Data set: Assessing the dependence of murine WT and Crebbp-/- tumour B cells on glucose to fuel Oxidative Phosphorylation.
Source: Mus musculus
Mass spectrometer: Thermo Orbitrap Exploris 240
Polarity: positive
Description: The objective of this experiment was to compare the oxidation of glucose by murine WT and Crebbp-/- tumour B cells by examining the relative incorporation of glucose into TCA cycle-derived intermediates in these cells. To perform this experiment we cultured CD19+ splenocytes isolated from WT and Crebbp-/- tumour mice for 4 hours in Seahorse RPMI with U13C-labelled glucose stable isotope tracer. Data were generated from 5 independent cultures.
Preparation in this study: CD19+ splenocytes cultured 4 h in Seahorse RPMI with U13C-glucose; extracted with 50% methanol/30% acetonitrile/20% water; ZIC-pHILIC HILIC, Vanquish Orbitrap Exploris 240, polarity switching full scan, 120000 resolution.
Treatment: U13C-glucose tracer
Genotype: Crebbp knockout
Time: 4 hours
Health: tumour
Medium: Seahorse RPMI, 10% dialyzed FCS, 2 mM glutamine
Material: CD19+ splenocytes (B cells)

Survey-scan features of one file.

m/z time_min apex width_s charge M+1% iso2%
596.787 15.50 1.3e5 7 - - -
212.088 15.50 1.3e5 20 - - -
450.805 15.50 1.2e5 7 - - -
510.742 15.50 9.1e4 7 - - -
718.726 15.50 8.9e4 6 - - -
534.787 15.50 8.9e4 5 - - -
634.743 15.50 7.5e4 6 - - -
284.876 15.50 5.5e4 11 - - -
322.832 15.51 4.8e5 20 - - -
366.822 15.51 2.6e5 19 - - -
80.954 15.51 1.4e5 13 - - -
202.892 15.51 1.3e5 16 - - -
696.744 15.51 1.1e5 7 - - -
612.761 15.51 1.1e5 18 - - -
324.830 15.51 1.1e5 19 - - -
428.822 15.51 1.0e5 20 - - -
528.779 15.51 9.7e4 18 - - -
512.805 15.51 9.7e4 9 - - -
796.700 15.51 8.2e4 7 - - -
734.700 15.51 7.2e4 10 - - -
488.760 15.51 7.2e4 18 - - -
550.761 15.51 7.0e4 18 - - -
368.820 15.51 5.6e4 12 - - -
200.894 15.53 9.4e5 14 - - -
590.779 15.53 1.6e5 17 - - -
712.718 15.53 1.2e5 16 1 30 37
460.745 15.53 6.7e4 15 - - -
526.716 15.53 6.3e4 16 - - -
621.319 15.53 5.9e4 7 - - -
542.690 15.53 5.8e4 12 - - -
194.118 15.55 9.9e5 7 - - -
421.174 15.55 3.7e5 36 - - -
444.771 15.55 1.0e5 18 - - -
566.735 15.55 7.6e4 13 - - -
650.717 15.55 6.5e4 16 - - -
520.708 15.55 5.5e4 10 - - -
216.868 15.56 7.5e5 13 - - -
243.981 15.56 2.6e5 16 - - -
284.838 15.56 2.3e5 17 - - -
218.866 15.56 1.9e5 12 - - -
606.753 15.56 1.6e5 13 - - -
728.692 15.56 1.1e5 13 1 37 -
344.840 15.56 1.1e5 17 - - -
750.673 15.56 9.4e4 13 - - -
340.804 15.56 9.3e4 14 - - -
504.734 15.56 7.8e4 13 - - -
260.858 15.56 6.4e4 12 - - -
138.919 15.56 5.7e4 9 - - -
298.814 15.58 7.5e5 12 - - -
96.928 15.58 5.2e5 10 - - -
338.806 15.58 3.1e5 15 - - -
382.796 15.58 2.7e5 14 - - -
354.780 15.58 1.7e5 11 - - -
404.778 15.58 1.6e5 17 - - -
444.796 15.58 1.5e5 15 - - -
482.752 15.58 1.1e5 11 - - -
420.752 15.58 1.1e5 12 - - -
466.778 15.58 1.1e5 18 - - -
544.753 15.58 1.1e5 13 - - -
812.674 15.58 8.7e4 13 1 37 37
384.794 15.58 8.1e4 16 - - -
828.648 15.58 7.6e4 10 1 37 -
276.832 15.58 7.5e4 11 - - -
316.786 15.58 7.3e4 10 - - -
766.648 15.58 7.2e4 12 1 53 54
180.872 15.58 6.4e4 8 - - -
630.733 15.58 6.1e4 13 - - -
314.788 15.59 2.4e5 9 - - -
300.812 15.59 2.1e5 13 - - -
232.842 15.59 2.0e5 9 - - -
628.735 15.59 1.6e5 15 - - -
398.770 15.59 1.4e5 11 - - -
460.770 15.59 1.3e5 11 - - -
360.814 15.59 1.2e5 12 - - -
622.727 15.59 9.8e4 8 - - -
234.840 15.59 6.1e4 8 - - -
608.751 15.59 5.8e4 13 - - -
288.007 15.59 5.7e4 16 - - -
624.725 15.59 5.1e4 8 - - -
522.771 15.59 5.1e4 10 - - -
644.709 15.61 1.4e5 11 1 22 41
660.683 15.61 9.5e4 9 - - -
376.788 15.61 8.3e4 7 - - -
666.691 15.61 7.6e4 13 - - -
560.727 15.61 7.2e4 10 - - -
356.778 15.61 6.3e4 11 - - -
414.744 15.61 5.6e4 7 - - -
95.061 15.62 9.8e5 8 - - -
194.118 15.62 9.7e5 7 - - -
198.923 15.62 1.5e5 16 - - -
744.666 15.62 8.9e4 9 1 39 63
582.709 15.62 6.1e4 10 - - -
400.768 15.62 6.0e4 10 - - -
476.744 15.62 5.6e4 10 - - -
277.095 15.64 1.1e5 20 - - -
422.177 15.64 8.2e4 36 - - -
332.162 15.64 6.1e4 24 - - -
730.690 15.64 5.9e4 11 - - -
232.040 15.69 1.0e5 34 - - -
252.049 15.72 2.4e5 32 - - -
196.878 15.73 5.3e4 23 - - -
212.088 15.75 1.8e5 15 - - -
372.830 15.75 1.4e5 14 - - -
558.831 15.75 7.6e4 14 - - -
478.794 15.75 5.0e4 11 - - -
95.061 15.77 1.0e6 10 - - -
234.870 15.77 6.9e4 23 - - -
434.830 15.77 6.4e4 16 - - -
218.860 15.77 5.1e4 18 - - -
258.852 15.80 6.1e4 19 - - -
300.841 15.81 8.3e4 22 - - -
709.792 15.83 6.4e4 15 - - -
196.938 15.83 5.5e4 21 - - -
194.085 15.85 6.7e5 30 - - -
128.954 15.85 6.2e5 10 - - -
202.886 15.85 8.1e4 22 - - -
250.892 15.86 7.7e5 15 - - -
234.918 15.86 7.4e5 4 - - -
290.884 15.86 4.9e5 12 - - -
274.910 15.86 4.9e5 4 - - -
356.856 15.86 2.4e5 9 - - -
168.946 15.86 2.3e5 31 - - -
340.882 15.86 2.2e5 4 - - -
334.874 15.86 1.7e5 11 - - -
318.900 15.86 1.5e5 4 - - -
396.849 15.86 1.4e5 5 - - -
412.823 15.86 1.0e5 12 - - -
418.856 15.86 9.6e4 4 - - -
542.858 15.86 8.8e4 4 - - -
462.821 15.86 8.7e4 3 - - -
440.838 15.86 7.9e4 4 - - -
564.839 15.86 6.5e4 4 - - -
502.839 15.86 6.2e4 5 - - -
327.008 15.86 6.1e4 79 - - -
312.892 15.86 5.9e4 16 - - -
282.871 15.86 5.3e4 13 - - -
480.857 15.86 5.1e4 6 - - -
178.903 15.90 9.6e4 31 - - -
272.033 15.90 6.0e4 24 - - -
377.997 15.90 5.3e4 23 - - -
242.911 15.90 5.3e4 21 - - -
194.118 15.91 1.0e6 6 - - -
218.896 15.91 1.7e5 26 - - -
95.061 15.93 1.0e6 18 - - -
118.086 15.93 5.7e5 44 - - -
284.867 15.93 1.2e5 22 - - -
312.025 15.93 7.6e4 24 - - -
242.878 15.93 6.8e4 20 - - -
710.078 15.95 9.0e4 5 - - -
228.007 15.95 7.4e4 44 - - -
212.089 15.96 2.2e5 29 - - -
180.904 15.96 1.1e5 25 - - -
202.918 15.96 7.3e4 27 - - -
209.069 15.98 7.0e4 42 - - -
186.912 16.03 9.7e4 45 - - -
362.023 16.03 8.0e4 28 - - -
277.199 16.03 6.6e4 121 - - -
226.937 16.03 6.2e4 52 - - -
324.860 16.03 6.0e4 21 - - -
226.904 16.03 6.0e4 45 - - -
180.964 16.03 6.0e4 53 - - -
228.196 16.04 2.1e5 127 1 18 -
194.118 16.06 1.0e6 11 - - -
461.139 16.06 2.9e5 28 - - -
96.064 16.06 6.5e4 159 - - -
215.094 16.08 1.3e5 32 - - -
709.935 16.09 8.6e4 7 - - -
194.085 16.11 8.5e5 14 - - -
329.005 16.13 5.5e4 87 - - -
710.222 16.15 6.7e4 18 - - -
194.085 16.16 8.4e5 3 - - -
212.088 16.16 2.9e5 24 - - -
296.052 16.16 1.1e5 74 - - -
128.082 16.18 1.2e5 174 - - -
128.954 16.21 4.5e5 32 - - -
120.972 16.21 5.7e4 91 - - -
95.061 16.26 9.8e5 7 - - -
202.922 16.26 2.0e5 117 - - -
268.893 16.28 1.2e5 52 - - -
186.944 16.28 9.3e4 62 - - -
136.950 16.28 5.9e4 114 - - -
175.133 16.28 5.8e4 46 - - -
162.929 16.29 1.8e5 139 - - -
92.071 16.31 5.8e4 122 - - -
118.086 16.33 5.6e5 19 1 7 -
827.922 16.33 5.4e4 8 - - -
212.139 16.33 5.2e4 38 - - -
296.926 16.34 1.1e5 126 - - -
101.079 16.36 3.6e5 7 - - -
218.949 16.36 9.2e4 102 - - -
142.948 16.36 8.8e4 97 - - -
152.047 16.39 8.2e4 201 - - -
231.134 16.43 8.4e4 215 - - -
118.086 16.44 5.7e5 15 - - -
186.124 16.46 3.4e5 81 - - -
126.055 16.46 6.2e4 84 - - -
198.905 16.46 5.6e4 62 - - -
140.972 16.48 5.5e4 67 - - -
212.052 16.48 5.4e4 40 - - -
194.118 16.49 1.0e6 21 - - -
164.930 16.49 1.3e5 71 - - -
828.090 16.49 5.9e4 11 - - -
95.061 16.51 1.0e6 26 - - -
263.146 16.54 7.9e4 114 - - -
224.128 16.56 6.4e4 174 - - -
512.235 16.58 8.7e4 85 - - -
709.792 16.58 6.3e4 8 - - -
212.088 16.59 3.2e5 37 - - -
354.036 16.61 7.8e4 155 - - -
194.085 16.64 1.1e6 15 - - -
215.094 16.64 1.5e5 33 1 15 -
582.273 16.64 1.4e5 96 - - -
212.107 16.64 6.6e4 20 - - -
362.898 16.64 5.5e4 49 - - -
658.248 16.64 5.1e4 40 - - -
123.040 16.68 2.2e5 60 - - -
332.186 16.69 8.4e4 113 1 28 -
216.066 16.69 8.4e4 121 - - -
118.086 16.73 5.6e5 10 - - -
600.284 16.73 1.8e5 183 - - -
397.184 16.74 2.8e5 114 1 7 -
139.018 16.74 1.9e5 61 - - -
212.089 16.76 3.3e5 18 - - -
212.051 16.76 5.9e4 15 - - -
406.691 16.81 2.6e5 122 - - -
96.957 16.83 1.4e5 177 - - -
101.071 16.84 5.4e4 47 - - -
656.253 16.86 3.5e5 92 1 28 -
193.133 16.89 7.6e4 126 - - -
212.110 16.91 8.5e4 8 - - -
143.040 16.91 6.0e4 145 - - -
194.118 16.93 1.0e6 12 - - -
212.104 16.93 1.7e5 34 - - -
447.161 16.93 9.7e4 95 - - -
95.061 16.94 1.0e6 22 - - -
101.079 16.94 3.8e5 15 - - -
100.039 16.94 5.1e4 121 - - -
118.086 16.96 5.8e5 12 - - -
212.089 16.97 3.8e5 24 - - -
406.189 16.99 7.9e5 138 1 9 -
511.733 16.99 1.9e5 96 - - -
502.728 16.99 1.3e5 75 - - -
339.621 17.01 1.4e5 76 - - -
212.052 17.03 6.9e4 18 - - -
137.984 17.04 6.7e4 193 - - -
503.230 17.04 6.0e4 37 - - -
710.364 17.06 5.1e4 25 - - -
374.903 17.08 8.3e4 100 - - -
578.274 17.09 7.3e4 109 - - -
297.960 17.09 5.8e4 64 - - -
118.086 17.11 5.7e5 9 - - -
122.006 17.11 8.1e4 194 - - -
97.991 17.12 3.8e5 81 - - -
397.686 17.12 1.0e5 78 - - -
252.049 17.17 6.5e4 21 - - -
186.124 17.19 3.4e5 55 - - -
194.118 17.21 1.0e6 23 - - -
828.090 17.21 5.5e4 9 - - -
215.094 17.22 1.9e5 35 - - -
197.017 17.24 1.1e5 161 - - -
212.079 17.24 5.2e4 13 - - -
446.169 17.26 1.6e5 98 - - -
274.994 17.27 6.0e4 53 - - -
120.066 17.27 5.7e4 215 - - -
101.079 17.29 3.7e5 9 - - -
212.053 17.29 6.3e4 22 - - -
217.950 17.29 6.2e4 116 - - -
125.038 17.29 5.9e4 34 - - -
423.183 17.34 6.3e5 110 - - -
301.147 17.34 8.9e4 191 - - -
198.124 17.34 8.0e4 187 - - -
218.984 17.34 6.5e4 133 - - -
114.055 17.34 5.2e4 66 - - -
101.079 17.36 3.8e5 11 - - -
175.133 17.36 6.5e4 41 - - -
212.088 17.41 3.9e5 24 - - -
171.149 17.41 2.5e5 47 - - -
323.175 17.41 8.7e4 80 - - -
219.983 17.44 5.1e4 137 - - -
118.086 17.47 5.5e5 4 - - -
252.049 17.47 6.1e4 13 - - -
261.121 17.49 6.5e4 105 - - -
194.118 17.52 1.0e6 15 - - -
186.124 17.52 3.3e5 7 - - -
212.082 17.52 1.1e5 10 - - -
212.053 17.52 8.0e4 15 - - -
213.092 17.54 1.6e5 191 - - -
710.078 17.54 5.2e4 10 - - -
257.968 17.55 5.0e4 8 - - -
123.040 17.57 2.8e5 76 - - -
424.187 17.59 1.1e5 97 - - -
425.179 17.59 6.5e4 82 - - -
126.055 17.60 6.7e4 149 - - -
257.153 17.62 6.4e4 78 - - -
256.166 17.62 5.7e4 132 - - -
315.159 17.65 2.1e5 118 - - -
196.080 17.65 7.2e4 125 - - -
118.086 17.69 5.5e5 19 - - -
194.118 17.70 9.9e5 9 - - -
382.201 17.70 1.8e5 97 - - -
190.107 17.70 1.6e5 191 - - -
144.066 17.70 6.9e4 53 - - -
242.158 17.70 5.6e4 115 - - -
146.081 17.70 5.3e4 56 - - -
370.234 17.72 6.0e4 189 - - -
95.061 17.77 8.9e5 21 - - -
186.124 17.77 3.2e5 50 - - -
212.137 17.77 8.4e4 37 - - -
274.944 17.78 6.1e4 168 - - -
102.055 17.80 3.6e5 8 - - -
212.052 17.82 8.2e4 27 - - -
212.114 17.82 7.5e4 9 - - -
198.001 17.87 8.7e4 173 - - -
233.968 17.90 7.6e4 143 - - -
175.133 17.90 5.8e4 27 - - -
124.041 17.90 5.1e4 35 - - -
709.935 17.92 6.1e4 41 - - -
118.086 17.93 5.1e5 16 - - -
212.088 17.93 4.8e5 36 - - -
214.102 17.95 1.1e5 59 - - -
351.938 17.96 8.4e4 154 - - -
194.118 18.00 9.8e5 16 - - -
212.090 18.00 4.6e5 14 - - -
212.080 18.00 9.0e4 17 - - -
88.076 18.01 1.8e5 47 - - -
828.257 18.01 5.4e4 9 - - -
271.143 18.05 3.6e5 24 - - -
213.095 18.06 4.5e5 202 - - -
215.094 18.06 2.2e5 59 - - -
100.074 18.06 6.0e4 16 - - -
95.061 18.08 7.3e5 6 - - -
118.086 18.10 4.7e5 9 - - -
102.055 18.10 4.3e5 38 - - -
215.103 18.10 7.4e4 82 - - -
273.960 18.11 1.1e5 174 - - -
300.645 18.13 3.2e5 233 - - -
94.065 18.15 5.9e4 80 - - -
174.001 18.16 7.5e4 82 - - -
95.061 18.20 7.2e5 5 - - -
90.091 18.20 3.9e5 127 - - -
292.142 18.21 1.1e5 68 - - -
710.078 18.21 6.2e4 7 - - -
212.104 18.23 2.2e5 46 - - -
220.920 18.24 5.1e4 16 - - -
214.099 18.26 4.6e5 86 - - -
212.090 18.28 4.5e5 21 - - -
462.147 18.28 9.5e4 100 - - -
212.111 18.28 6.4e4 7 - - -
185.092 18.28 5.8e4 75 - - -
112.087 18.29 9.1e5 8 - - -
250.994 18.29 5.4e4 85 - - -
256.984 18.31 5.1e4 74 - - -
194.118 18.33 9.8e5 19 - - -
101.079 18.33 4.1e5 5 - - -
212.053 18.36 8.1e4 46 - - -
95.061 18.38 7.2e5 14 - - -
119.040 18.39 1.0e5 176 - - -
175.133 18.41 5.8e4 32 - - -
291.640 18.46 3.6e5 229 - - -
118.086 18.51 4.4e5 20 - - -
215.094 18.53 2.1e5 55 - - -
95.061 18.56 6.4e5 16 - - -
97.991 18.56 4.3e5 84 - - -
90.055 18.59 5.2e4 92 - - -
102.055 18.61 4.4e5 20 - - -
101.079 18.61 3.9e5 21 1 7 -
212.109 18.63 7.6e4 5 - - -
212.139 18.63 6.3e4 22 - - -
84.044 18.66 7.8e4 214 - - -
219.971 18.73 5.9e4 136 - - -
118.086 18.74 3.8e5 5 - - -
101.079 18.78 3.9e5 12 - - -
118.086 18.84 3.8e5 11 - - -
212.083 18.84 5.7e4 14 - - -
139.018 18.86 2.0e5 32 - - -
97.991 18.98 4.0e5 21 - - -
250.042 18.99 5.4e4 110 - - -
139.018 19.01 2.0e5 21 - - -
280.121 19.01 1.5e5 21 - - -
123.040 19.03 2.7e5 72 - - -
96.957 19.04 1.8e5 20 - - -
162.929 19.04 1.5e5 65 - - -
290.035 19.06 2.0e5 157 - - -
274.057 19.06 9.9e4 148 - - -
103.087 19.07 8.2e4 10 - - -
511.733 19.09 1.6e5 11 2 43 -
502.728 19.09 1.0e5 8 - - -
76.076 19.09 6.1e4 93 - - -
118.086 19.11 4.3e5 21 - - -
291.069 19.11 1.7e5 152 - - -
407.191 19.11 6.7e4 10 - - -
343.164 19.11 5.5e4 7 - - -
212.090 19.14 4.3e5 12 - - -
656.253 19.14 1.1e5 11 - - -
461.139 19.14 9.3e4 17 - - -
212.052 19.14 6.2e4 18 - - -
212.082 19.14 6.1e4 16 - - -
212.086 19.15 1.6e5 15 - - -
356.007 19.15 1.2e5 52 - - -
275.091 19.15 9.8e4 127 - - -
